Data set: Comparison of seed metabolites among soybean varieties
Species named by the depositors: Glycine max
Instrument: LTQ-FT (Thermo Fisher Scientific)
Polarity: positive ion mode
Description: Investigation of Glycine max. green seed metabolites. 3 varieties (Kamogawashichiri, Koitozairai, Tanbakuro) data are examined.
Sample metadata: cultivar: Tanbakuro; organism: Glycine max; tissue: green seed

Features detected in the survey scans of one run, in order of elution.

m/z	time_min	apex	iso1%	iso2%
540.612	32.09	3.1e3	-	-
1119.776	32.09	2.1e3	-	-
607.264	32.09	1.1e3	-	-
609.242	32.09	1.0e3	-	-
1119.554	32.09	9.2e2	-	-
540.961	32.09	7.2e2	-	-
522.355	32.13	3.5e3	-	-
715.575	32.13	1.3e3	-	-
811.374	32.13	1.1e3	-	-
610.300	32.13	9.5e2	-	-
235.186	32.13	9.2e2	-	-
745.502	32.17	3.5e3	42	-
714.483	32.17	2.8e3	-	-
380.042	32.17	1.3e3	-	-
611.288	32.17	1.2e3	-	-
405.448	32.17	1.2e3	-	-
810.326	32.17	1.2e3	-	-
1101.828	32.17	9.5e2	-	-
1119.860	32.17	7.7e2	-	-
540.947	32.21	3.8e3	-	-
1118.689	32.21	3.7e3	-	-
1118.812	32.21	2.7e3	-	-
715.521	32.21	1.9e3	-	-
380.022	32.21	1.3e3	-	-
1139.613	32.21	9.5e2	-	-
609.266	32.26	1.8e3	-	-
714.606	32.26	1.1e3	-	-
378.051	32.26	1.0e3	-	-
198.185	32.26	9.3e2	-	-
1132.742	32.30	3.1e3	81	35
376.019	32.30	2.2e3	-	-
1141.659	32.30	1.8e3	-	-
709.481	32.30	1.7e3	-	-
714.588	32.30	1.7e3	72	-
833.518	32.30	1.3e3	-	-
714.518	32.34	3.7e3	-	-
714.573	32.34	2.9e3	-	-
378.016	32.34	2.5e3	-	-
551.351	32.34	2.0e3	78	-
739.511	32.34	1.7e3	-	-
810.896	32.34	1.6e3	-	-
715.539	32.34	1.2e3	-	-
1120.784	32.34	1.0e3	-	-
188.017	32.34	9.1e2	-	-
266.233	32.39	1.8e3	-	-
1117.541	32.39	1.4e3	-	-
559.353	32.39	9.9e2	-	-
714.529	32.43	1.6e3	-	-
378.045	32.43	1.3e3	-	-
304.641	32.43	1.2e3	-	-
1069.990	32.52	3.4e3	44	-
761.448	32.52	2.9e3	65	-
379.038	32.56	4.6e3	-	-
1069.947	32.56	3.0e3	58	-
266.232	32.56	2.0e3	-	-
1069.206	32.56	1.3e3	-	-
378.006	32.56	7.7e2	-	-
1069.876	32.60	1.5e3	-	-
1070.178	32.60	1.5e3	150	-
380.026	32.60	8.2e2	-	-
716.559	32.64	3.5e3	-	-
1101.579	32.64	2.1e3	-	-
382.029	32.64	2.0e3	-	-
535.254	32.67	2.1e3	-	-
534.696	32.67	1.3e3	-	-
356.517	32.67	1.2e3	-	-
1118.554	32.67	8.2e2	-	-
1069.725	32.71	4.7e3	72	35
534.793	32.71	3.9e3	70	-
535.273	32.71	3.8e3	-	-
534.726	32.71	3.6e3	59	-
1070.347	32.71	3.1e3	-	-
356.506	32.71	2.0e3	-	-
356.502	32.71	1.8e3	-	-
1070.792	32.71	1.8e3	-	-
534.711	32.71	1.4e3	-	-
356.532	32.71	8.2e2	-	-
1069.280	32.74	3.4e3	62	33
1070.317	32.74	2.6e3	249	-
534.744	32.74	2.5e3	-	-
535.222	32.74	1.4e3	55	-
356.523	32.74	1.4e3	-	-
356.491	32.74	1.3e3	-	-
356.495	32.74	1.3e3	-	-
356.519	32.74	1.2e3	-	-
534.735	32.78	4.0e3	76	-
356.509	32.78	2.2e3	65	-
356.522	32.78	2.0e3	-	-
1069.829	32.78	1.7e3	60	-
461.737	32.78	1.6e3	-	-
461.750	32.78	1.6e3	-	-
1069.078	32.78	1.3e3	-	-
1069.043	32.78	1.3e3	-	-
1069.144	32.78	1.2e3	-	-
356.527	32.78	7.9e2	-	-
1103.704	32.81	5.0e3	32	-
534.801	32.81	4.3e3	43	-
1069.242	32.81	2.6e3	64	-
1072.534	32.81	2.3e3	-	-
534.812	32.81	2.2e3	-	-
249.206	32.81	2.1e3	-	-
1069.179	32.81	1.9e3	-	-
1101.535	32.81	1.8e3	-	-
461.744	32.81	1.8e3	-	-
1072.615	32.81	1.6e3	-	-
923.383	32.81	1.2e3	-	-
1071.314	32.81	1.2e3	-	-
356.528	32.81	1.1e3	-	-
356.514	32.81	1.0e3	-	-
1071.349	32.81	1.0e3	-	-
1069.014	32.81	8.7e2	-	-
1069.902	32.81	7.6e2	218	-
1069.757	32.84	3.6e3	82	-
534.752	32.84	3.4e3	-	-
534.720	32.84	3.1e3	68	-
1101.617	32.84	2.7e3	64	-
1215.615	32.84	2.0e3	-	-
539.628	32.84	1.8e3	-	-
535.246	32.84	1.7e3	-	-
1072.456	32.84	1.4e3	-	-
534.702	32.84	1.2e3	-	-
228.196	32.88	3.5e3	-	-
1069.790	32.88	2.4e3	-	-
1069.210	32.88	2.1e3	95	-
378.044	32.88	1.6e3	-	-
356.498	32.88	1.3e3	-	-
1070.891	32.88	1.3e3	140	-
625.290	32.88	8.4e2	-	-
1069.863	32.91	1.4e3	83	-
535.211	32.91	9.8e2	-	-
236.184	32.95	2.9e3	-	-
376.019	32.95	2.3e3	-	-
810.829	32.98	1.2e3	-	-
304.638	32.98	1.1e3	-	-
625.246	32.98	9.9e2	-	-
540.946	33.02	3.3e3	-	-
1141.660	33.06	2.1e3	-	-
1123.510	33.06	9.6e2	-	-
911.501	33.10	4.9e3	-	-
1124.681	33.10	3.6e3	-	-
1139.699	33.10	1.7e3	-	-
316.293	33.10	1.1e3	-	-
716.540	33.10	9.9e2	-	-
317.288	33.14	3.7e3	-	-
316.289	33.14	2.1e3	-	-
316.274	33.14	1.9e3	-	-
607.265	33.14	1.2e3	-	-
1357.588	33.14	1.1e3	-	-
1123.741	33.14	9.4e2	-	-
316.278	33.18	2.1e3	-	-
266.232	33.18	2.0e3	-	-
609.295	33.22	3.1e3	-	-
378.016	33.22	2.4e3	-	-
810.371	33.22	2.4e3	87	-
551.352	33.22	2.1e3	63	-
762.528	33.22	1.9e3	-	-
810.327	33.22	1.6e3	-	-
1146.757	33.22	1.4e3	-	-
810.349	33.22	1.2e3	-	-
1139.743	33.22	8.3e2	-	-
610.310	33.22	8.0e2	-	-
380.011	33.22	7.8e2	-	-
1132.741	33.26	3.3e3	-	-
714.530	33.26	2.1e3	-	-
609.242	33.26	1.3e3	-	-
610.269	33.26	8.4e2	-	-
1025.533	33.31	2.7e3	-	-
811.920	33.31	2.5e3	-	-
1155.382	33.31	1.5e3	-	-
717.560	33.31	1.3e3	-	-
714.439	33.31	8.2e2	-	-
1156.062	33.35	3.3e3	-	-
1155.522	33.35	3.0e3	-	-
1155.614	33.35	2.9e3	56	-
1172.587	33.35	2.6e3	-	-
1120.755	33.35	1.2e3	-	-
745.487	33.35	9.0e2	-	-
786.601	33.35	8.9e2	-	-
716.507	33.40	8.1e2	-	-
702.507	33.44	2.2e3	-	-
1123.707	33.44	2.1e3	-	-
235.173	33.44	2.0e3	-	-
810.396	33.44	1.6e3	103	-
1125.685	33.44	1.2e3	-	-
1103.759	33.44	8.3e2	-	-
469.354	33.49	3.4e3	-	-
795.453	33.49	3.4e3	-	-
709.393	33.49	2.1e3	-	-
810.441	33.49	2.0e3	-	-
1119.639	33.49	1.6e3	-	-
357.268	33.49	1.6e3	-	-
609.269	33.49	1.6e3	-	-
609.229	33.49	1.5e3	-	-
382.030	33.49	1.2e3	-	-
1120.692	33.49	1.1e3	-	-
738.471	33.49	8.8e2	-	-
235.188	33.49	8.2e2	-	-
559.342	33.49	7.8e2	-	-
609.322	33.53	8.2e2	-	-
540.612	33.57	3.6e3	94	-
